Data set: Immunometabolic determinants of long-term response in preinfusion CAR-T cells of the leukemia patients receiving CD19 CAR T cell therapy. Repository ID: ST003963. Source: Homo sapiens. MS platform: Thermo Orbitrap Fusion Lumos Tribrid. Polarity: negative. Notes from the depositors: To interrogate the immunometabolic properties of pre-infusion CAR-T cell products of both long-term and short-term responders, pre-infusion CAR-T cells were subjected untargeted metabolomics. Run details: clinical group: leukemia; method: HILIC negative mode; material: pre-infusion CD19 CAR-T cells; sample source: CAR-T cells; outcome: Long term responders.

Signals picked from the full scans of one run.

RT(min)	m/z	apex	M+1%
8.60	358.9090	3.0e4	-
8.61	91.0302	1.5e5	-
8.61	216.9283	1.1e5	-
8.61	156.0013	5.8e4	-
8.61	336.8984	4.9e4	-
8.61	194.9467	4.2e4	-
8.61	394.8396	3.9e4	-
8.62	138.9802	8.1e4	-
8.62	112.0151	7.4e4	-
8.62	241.0230	5.1e4	-
8.63	202.0580	1.9e5	-
8.63	173.0041	6.7e4	-
8.63	282.9576	4.8e4	-
8.63	202.1152	2.6e4	-
8.64	111.0200	2.9e5	-
8.64	121.0296	1.9e5	-
8.64	338.8984	7.7e4	-
8.64	256.8955	6.4e4	-
8.64	359.0509	3.5e4	-
8.64	416.8757	3.4e4	-
8.64	243.0617	3.0e4	-
8.64	234.9757	2.2e5	-
8.64	464.9691	5.4e4	-
8.64	421.0057	3.3e4	-
8.64	278.9312	3.1e4	-
8.64	278.9874	2.9e4	-
8.65	345.0104	3.1e5	10
8.65	217.0028	2.3e5	-
8.65	116.0254	1.8e5	-
8.65	427.0135	1.3e5	-
8.65	401.0057	9.8e4	-
8.65	442.9875	8.1e4	-
8.65	478.9830	4.3e4	-
8.65	302.0044	3.5e4	-
8.65	175.0722	2.9e4	-
8.65	382.9950	2.6e4	-
8.66	73.0295	2.7e5	-
8.66	236.9711	9.0e4	-
8.66	405.0315	7.9e4	-
8.66	88.0404	4.1e4	-
8.66	231.9781	3.9e4	-
8.67	121.0445	2.1e5	-
8.67	72.9931	1.6e5	-
8.67	160.0615	3.9e4	-
8.67	220.9709	2.9e4	-
8.68	124.1220	2.3e5	7
8.68	156.9978	6.6e4	-
8.68	201.0260	5.4e4	-
8.68	89.8135	3.4e4	-
8.69	193.0356	4.3e4	-
8.69	147.0118	3.1e4	-
8.69	299.0297	2.9e4	-
8.71	224.9890	4.4e4	-
8.71	364.8889	4.2e4	-
8.72	212.9278	3.6e4	-
8.72	202.0378	3.4e4	-
8.72	369.0216	1.5e5	-
8.72	250.0307	1.4e5	-
8.72	175.0249	1.2e5	-
8.72	320.0108	3.4e4	-
8.72	134.0176	2.9e4	-
8.73	168.0278	2.8e5	-
8.73	113.0213	1.2e5	-
8.73	287.9864	1.1e5	-
8.73	228.0489	9.4e4	-
8.73	267.0721	4.4e4	-
8.73	144.9919	2.8e4	-
8.74	198.9838	2.9e5	-
8.74	266.0046	2.3e5	-
8.74	312.8910	2.1e5	-
8.74	265.9289	1.1e5	-
8.74	298.9316	1.0e5	-
8.74	330.9016	8.1e4	-
8.74	238.9105	7.8e4	-
8.74	328.0587	7.2e4	-
8.74	235.9133	6.2e4	-
8.74	253.9240	6.1e4	-
8.74	294.8808	6.0e4	-
8.74	466.9989	5.8e4	-
8.74	313.0445	5.4e4	-
8.74	166.9752	5.2e4	-
8.74	120.9714	4.9e4	-
8.74	335.0749	4.7e4	-
8.74	217.0463	4.5e4	-
8.74	132.0303	4.4e4	-
8.74	390.8690	4.1e4	-
8.74	357.1038	3.4e4	-
8.75	114.0277	2.7e5	8
8.75	276.8951	1.4e5	-
8.75	445.0170	1.4e5	-
8.75	456.8463	1.3e5	-
8.75	421.0058	1.3e5	-
8.75	175.9464	1.2e5	-
8.75	96.9600	9.8e4	-
8.75	444.0331	5.0e4	-
8.76	113.0214	2.7e5	-
8.76	394.8464	2.6e5	-
8.76	296.8696	2.3e5	-
8.76	255.9129	1.3e5	-
8.76	256.9100	1.0e5	-
